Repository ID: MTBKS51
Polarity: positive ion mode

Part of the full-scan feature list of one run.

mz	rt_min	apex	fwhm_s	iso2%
503.419	15.03	6.3e1	4	-
485.384	15.03	5.8e1	9	-
608.609	15.03	5.3e1	10	-
558.483	15.03	5.1e1	5	-
618.588	15.03	4.7e1	9	-
512.514	15.03	4.5e1	5	-
525.509	15.03	3.6e1	2	-
515.411	15.04	4.5e1	4	-
380.329	15.04	4.4e1	3	-
399.295	15.04	3.1e1	6	-
492.449	15.05	9.2e1	8	-
538.517	15.05	6.3e1	7	-
245.881	15.05	5.4e1	7	-
539.527	15.05	4.4e1	5	-
397.341	15.05	3.8e1	5	-
662.656	15.05	3.3e1	4	-
482.465	15.06	9.3e1	5	-
465.404	15.06	7.3e1	4	-
516.437	15.06	5.8e1	5	-
354.302	15.06	4.7e1	6	-
624.629	15.06	4.4e1	3	-
176.955	15.06	3.8e1	6	-
190.977	15.06	3.3e1	7	-
700.549	15.06	3.1e1	6	-
182.960	15.07	1.3e2	46	-
478.427	15.07	9.1e1	8	-
534.492	15.07	7.6e1	7	-
536.511	15.07	6.9e1	3	-
493.448	15.07	6.8e1	4	-
533.466	15.07	6.3e1	5	-
544.479	15.07	6.0e1	8	-
513.410	15.07	5.5e1	11	-
577.525	15.07	4.0e1	6	-
650.659	15.07	3.3e1	5	-
678.243	15.07	3.1e1	7	-
530.458	15.08	9.2e1	10	-
532.481	15.08	7.7e1	3	-
335.272	15.08	6.8e1	7	-
623.270	15.08	6.5e1	3	-
366.319	15.08	6.4e1	7	-
174.960	15.08	5.1e1	12	-
101.008	15.08	4.2e1	8	-
607.583	15.08	4.1e1	5	-
508.474	15.09	9.8e1	5	-
702.530	15.09	7.6e1	15	-
397.332	15.09	4.1e1	5	-
542.432	15.09	8.5e1	5	-
477.411	15.09	7.1e1	22	-
443.329	15.09	5.3e1	6	-
585.470	15.09	4.8e1	4	-
407.331	15.09	4.1e1	3	-
572.433	15.10	7.3e1	7	-
462.393	15.10	5.9e1	15	-
746.571	15.10	5.6e1	5	-
565.531	15.10	5.2e1	7	-
482.383	15.10	5.0e1	5	-
494.802	15.10	4.5e1	5	-
660.638	15.10	3.3e1	6	-
440.354	15.11	9.4e1	4	-
490.427	15.11	7.8e1	10	-
521.467	15.11	7.4e1	5	-
469.434	15.11	7.0e1	9	-
467.421	15.11	6.8e1	12	-
514.437	15.11	5.3e1	5	-
588.538	15.11	5.2e1	9	-
543.448	15.11	5.2e1	7	-
526.521	15.11	4.4e1	3	-
730.561	15.11	4.0e1	9	-
526.433	15.12	1.2e2	5	-
564.531	15.12	7.8e1	5	-
491.424	15.12	7.4e1	20	-
592.568	15.12	7.3e1	14	-
550.521	15.12	7.3e1	13	-
447.357	15.12	7.1e1	8	-
517.440	15.12	6.4e1	12	-
401.287	15.12	6.4e1	5	-
620.603	15.12	6.3e1	6	-
408.359	15.12	4.9e1	15	-
453.780	15.12	4.8e1	11	-
174.956	15.12	4.8e1	6	-
609.607	15.12	4.4e1	5	-
498.503	15.12	3.9e1	5	-
441.410	15.12	3.9e1	4	-
256.914	15.12	3.8e1	11	-
139.924	15.12	3.5e1	48	-
529.445	15.13	1.4e2	16	-
570.456	15.13	1.3e2	35	-
552.547	15.13	7.6e1	4	-
245.879	15.13	5.1e1	3	-
533.362	15.13	3.9e1	9	-
434.358	15.13	3.6e1	4	-
415.306	15.13	3.2e1	6	-
572.452	15.14	1.1e2	4	-
410.348	15.14	8.9e1	11	-
576.541	15.14	7.3e1	6	-
470.462	15.14	6.3e1	6	-
439.387	15.14	5.8e1	7	-
436.378	15.14	5.6e1	8	-
443.321	15.14	5.5e1	5	-
354.298	15.14	4.2e1	4	-
510.386	15.14	4.2e1	5	-
429.315	15.14	3.9e1	5	-
632.599	15.14	6.7e1	10	-
746.549	15.14	5.5e1	4	-
545.475	15.14	5.0e1	6	-
663.451	15.14	3.8e1	6	-
651.631	15.14	3.2e1	5	-
556.446	15.15	8.9e1	11	-
423.351	15.15	7.7e1	4	-
502.423	15.15	5.9e1	6	-
149.023	15.15	5.2e1	18	-
431.323	15.15	4.2e1	4	-
662.641	15.15	4.0e1	6	-
146.979	15.15	3.9e1	4	-
394.340	15.15	3.7e1	9	-
707.499	15.15	3.6e1	6	-
180.959	15.15	3.6e1	4	-
440.364	15.16	1.4e2	3	-
642.539	15.16	7.5e1	8	-
489.404	15.16	7.4e1	4	-
145.955	15.16	7.2e1	13	-
620.590	15.16	7.0e1	4	-
537.505	15.16	5.8e1	4	-
616.465	15.16	5.7e1	9	-
575.524	15.16	5.4e1	4	-
349.271	15.16	5.1e1	7	-
553.442	15.16	5.1e1	6	-
644.490	15.16	4.5e1	4	-
411.364	15.16	4.2e1	4	-
393.317	15.16	3.9e1	7	-
635.618	15.16	3.9e1	7	-
110.017	15.16	3.8e1	30	-
619.575	15.16	3.7e1	4	-
141.922	15.16	3.3e1	11	-
468.442	15.17	1.1e2	9	-
522.492	15.17	1.0e2	14	-
445.324	15.17	9.4e1	7	-
542.442	15.17	9.1e1	7	-
598.495	15.17	7.0e1	5	-
539.531	15.17	4.1e1	4	-
804.593	15.17	3.1e1	9	-
562.526	15.18	7.9e1	17	-
598.483	15.18	6.9e1	6	-
477.411	15.18	6.1e1	5	-
616.568	15.18	5.4e1	2	-
646.616	15.18	5.1e1	7	-
460.363	15.18	3.7e1	8	-
412.380	15.18	3.3e1	5	-
453.785	15.19	6.0e1	6	-
483.461	15.19	5.6e1	4	-
634.609	15.19	5.6e1	4	-
456.450	15.19	5.5e1	4	-
587.511	15.19	5.1e1	5	-
581.570	15.19	4.7e1	7	-
156.994	15.19	4.3e1	5	-
541.550	15.20	3.2e1	3	-
313.904	15.20	3.1e1	12	-
466.424	15.20	1.2e2	46	-
518.461	15.20	1.0e2	30	-
284.909	15.20	8.8e1	24	-
566.560	15.20	8.6e1	11	-
501.402	15.20	5.6e1	3	-
446.349	15.20	4.8e1	6	-
286.907	15.20	4.7e1	4	-
601.532	15.20	4.0e1	3	-
256.911	15.20	3.6e1	5	-
352.289	15.20	3.4e1	4	-
534.491	15.21	1.1e2	6	-
435.360	15.21	7.7e1	17	-
493.439	15.21	7.6e1	14	-
487.386	15.21	7.4e1	4	-
456.444	15.21	5.7e1	13	-
703.528	15.21	4.7e1	7	-
613.525	15.21	4.2e1	5	-
512.513	15.22	5.0e1	10	-
644.482	15.22	4.9e1	4	-
553.545	15.22	4.1e1	8	-
609.505	15.22	3.3e1	5	-
608.602	15.23	8.6e1	9	-
451.388	15.23	7.5e1	6	-
439.392	15.23	6.3e1	5	-
565.550	15.23	5.5e1	5	-
185.986	15.23	3.1e1	5	-
466.415	15.24	1.2e2	11	-
560.507	15.24	8.5e1	8	-
115.965	15.24	8.5e1	36	-
557.466	15.24	7.2e1	3	-
540.538	15.24	6.5e1	5	-
153.952	15.24	5.4e1	15	-
588.546	15.24	5.1e1	5	-
442.425	15.24	4.2e1	10	-
672.645	15.24	3.9e1	6	-
484.383	15.25	1.4e2	17	-
475.402	15.25	1.3e2	18	-
519.454	15.25	7.2e1	7	-
544.480	15.25	6.9e1	4	-
146.982	15.25	4.3e1	18	-
291.254	15.25	4.0e1	9	-
114.015	15.25	3.8e1	19	-
182.961	15.25	1.2e2	44	-
526.426	15.25	1.2e2	7	-
531.453	15.25	9.5e1	9	-
505.443	15.25	7.9e1	6	-
482.392	15.25	7.7e1	9	-
433.344	15.25	7.5e1	17	-
422.361	15.25	7.2e1	20	-
533.475	15.25	6.9e1	13	-
593.576	15.25	6.4e1	5	-
630.580	15.25	5.9e1	5	-
176.954	15.25	3.7e1	8	-
102.090	15.25	3.2e1	6	-
284.907	15.26	9.4e1	33	-
100.011	15.26	7.8e1	42	-
515.426	15.26	7.7e1	6	-
495.461	15.26	7.5e1	15	-
596.602	15.26	7.4e1	6	-
467.421	15.26	6.8e1	6	-
558.487	15.26	6.3e1	7	-
540.548	15.26	5.7e1	4	-
425.371	15.26	5.6e1	4	-
111.279	15.26	5.3e1	26	-
153.954	15.26	3.7e1	6	-
527.532	15.26	3.4e1	2	-
678.261	15.26	3.3e1	4	-
494.463	15.27	1.3e2	23	-
542.427	15.27	9.0e1	7	-
223.987	15.27	9.0e1	30	-
410.345	15.27	8.7e1	7	-
622.619	15.27	7.8e1	16	-
485.380	15.27	7.2e1	14	-
484.486	15.27	6.5e1	16	-
427.392	15.27	4.7e1	7	-
644.600	15.27	4.6e1	4	-
338.338	15.27	3.9e1	15	-
361.243	15.27	3.6e1	3	-
508.475	15.28	1.4e2	10	-
571.472	15.28	1.0e2	7	-
445.332	15.28	9.6e1	7	-
521.482	15.28	8.7e1	3	-
582.583	15.28	8.2e1	5	-
513.413	15.28	7.4e1	6	-
568.573	15.28	7.2e1	3	-
499.395	15.28	6.9e1	14	-
512.513	15.28	6.6e1	5	-
599.497	15.28	6.5e1	13	-
494.806	15.28	5.6e1	31	-
702.537	15.29	9.0e1	21	-
576.532	15.29	8.5e1	15	-
461.373	15.29	7.2e1	14	-
551.512	15.29	7.1e1	4	-
598.483	15.29	7.0e1	6	-
672.518	15.29	6.9e1	10	-
383.219	15.29	6.5e1	6	-
245.881	15.29	6.4e1	14	-
397.344	15.29	4.9e1	4	-
670.593	15.29	4.5e1	4	-
156.990	15.29	4.3e1	16	-
500.399	15.29	3.8e1	4	-
482.456	15.30	1.4e2	7	-
477.406	15.30	8.8e1	7	-
558.494	15.30	7.6e1	5	-
575.511	15.30	5.4e1	5	-
408.357	15.30	5.2e1	8	-
420.344	15.30	3.8e1	9	-
243.883	15.31	1.4e2	29	-
506.461	15.31	1.4e2	26	-
658.503	15.31	1.0e2	8	-
473.368	15.31	9.7e1	6	-
435.358	15.31	9.3e1	5	-
512.407	15.31	9.2e1	3	-
451.386	15.31	8.8e1	9	-
476.409	15.31	8.5e1	16	-
517.443	15.31	5.9e1	3	-
577.536	15.31	5.3e1	4	-
624.633	15.31	5.3e1	3	-
597.480	15.31	5.1e1	4	-
623.625	15.31	4.8e1	3	-
446.353	15.31	4.2e1	3	-
676.672	15.31	4.1e1	3	-
138.976	15.31	3.7e1	6	-
327.264	15.31	3.5e1	9	-
113.015	15.31	1.1e2	48	-
503.425	15.31	8.0e1	7	-
636.628	15.31	7.9e1	10	-
554.564	15.31	7.6e1	9	-
526.527	15.31	7.2e1	11	-
349.266	15.31	5.7e1	8	-
101.507	15.31	5.2e1	20	-
471.352	15.31	5.0e1	4	-
658.618	15.31	4.5e1	3	-
687.600	15.31	4.3e1	3	-
539.426	15.31	3.9e1	7	-
572.460	15.32	1.3e2	4	-
594.590	15.32	9.2e1	8	-
449.375	15.32	8.8e1	25	-
491.421	15.32	8.5e1	10	-
371.101	15.32	8.2e1	3	-
516.440	15.32	7.9e1	24	-
579.555	15.32	6.2e1	7	-
646.608	15.32	6.0e1	8	-
607.597	15.32	5.7e1	5	-
633.586	15.32	4.9e1	4	-
273.167	15.32	3.9e1	7	-
394.345	15.32	3.9e1	14	-
499.502	15.32	3.8e1	4	-
586.493	15.33	9.1e1	4	-
223.990	15.33	8.6e1	5	-
545.460	15.33	8.1e1	8	-
541.443	15.33	5.7e1	10	-
607.570	15.33	5.5e1	5	-
553.549	15.33	4.6e1	7	-
434.353	15.33	4.2e1	9	-
611.612	15.33	3.3e1	4	-
614.492	15.34	1.4e2	13	-
480.441	15.34	1.4e2	43	-
186.979	15.34	1.1e2	51	-
515.416	15.34	8.7e1	20	-
498.397	15.34	8.0e1	19	-
453.784	15.34	6.7e1	9	-
450.393	15.34	6.6e1	3	-
662.647	15.34	6.2e1	12	-
591.555	15.34	5.4e1	8	-
621.611	15.34	4.8e1	10	-
649.642	15.34	3.9e1	4	-
111.325	15.34	3.3e1	18	-
256.264	15.34	3.3e1	9	-
100.958	15.34	3.2e1	9	-
140.995	15.35	1.4e2	49	-
112.518	15.35	1.1e2	49	-
552.533	15.35	1.1e2	5	-
578.551	15.35	9.5e1	27	-
547.484	15.35	8.7e1	4	-
469.434	15.35	8.1e1	8	-
540.438	15.35	8.0e1	20	-
142.991	15.35	6.6e1	53	-
589.530	15.35	6.4e1	4	-
380.326	15.35	6.3e1	5	-
474.382	15.35	5.4e1	9	-
682.586	15.35	4.4e1	5	-
486.493	15.35	3.1e1	8	-
530.456	15.36	1.1e2	12	-
549.498	15.36	9.7e1	4	-
598.492	15.36	7.6e1	3	-
568.562	15.36	7.0e1	4	-
559.491	15.36	6.7e1	7	-
415.298	15.36	5.6e1	13	-
533.364	15.36	5.6e1	5	-
434.363	15.36	4.7e1	6	-
256.915	15.36	3.9e1	12	-
153.952	15.36	3.1e1	5	-
580.571	15.36	1.0e2	17	-
552.540	15.36	9.7e1	5	-
490.420	15.36	8.3e1	7	-
634.618	15.36	7.1e1	20	-
145.955	15.36	6.6e1	20	-
379.304	15.36	6.4e1	4	-
397.333	15.36	6.0e1	4	-
165.989	15.36	5.9e1	23	-
635.612	15.36	4.7e1	7	-
609.608	15.36	4.7e1	7	-
567.560	15.36	4.5e1	5	-
500.502	15.36	4.1e1	7	-
834.605	15.36	3.3e1	4	-
523.488	15.37	9.9e1	19	-
371.100	15.37	9.5e1	3	-
620.598	15.37	8.2e1	14	-
497.378	15.37	4.9e1	8	-
659.506	15.37	4.7e1	4	-
684.596	15.37	4.4e1	3	-
377.304	15.37	4.3e1	5	-
117.961	15.37	4.1e1	21	-
546.490	15.38	1.1e2	23	-
489.396	15.38	1.1e2	6	-
588.541	15.38	8.2e1	4	-
565.541	15.38	7.6e1	8	-
640.570	15.38	5.5e1	9	-
407.332	15.38	5.2e1	14	-
101.012	15.38	4.3e1	9	-
524.508	15.39	1.3e2	17	-
532.476	15.39	1.2e2	21	-
498.494	15.39	9.2e1	18	-
512.408	15.39	8.9e1	10	-
585.479	15.39	8.1e1	4	-
366.315	15.39	7.1e1	13	-
450.389	15.39	6.3e1	4	-
581.574	15.39	6.2e1	7	-
427.380	15.39	5.7e1	7	-
460.363	15.39	5.3e1	6	-
676.643	15.39	5.1e1	6	-
660.638	15.39	4.7e1	4	-
575.407	15.39	3.9e1	11	-
500.389	15.39	3.7e1	3	-
556.576	15.39	3.4e1	4	-
526.426	15.40	1.2e2	10	-
593.273	15.40	1.2e2	9	-
562.521	15.40	1.2e2	13	-
746.561	15.40	7.4e1	15	-
605.565	15.40	6.4e1	4	-
453.777	15.40	6.1e1	11	-
339.267	15.40	4.7e1	15	-
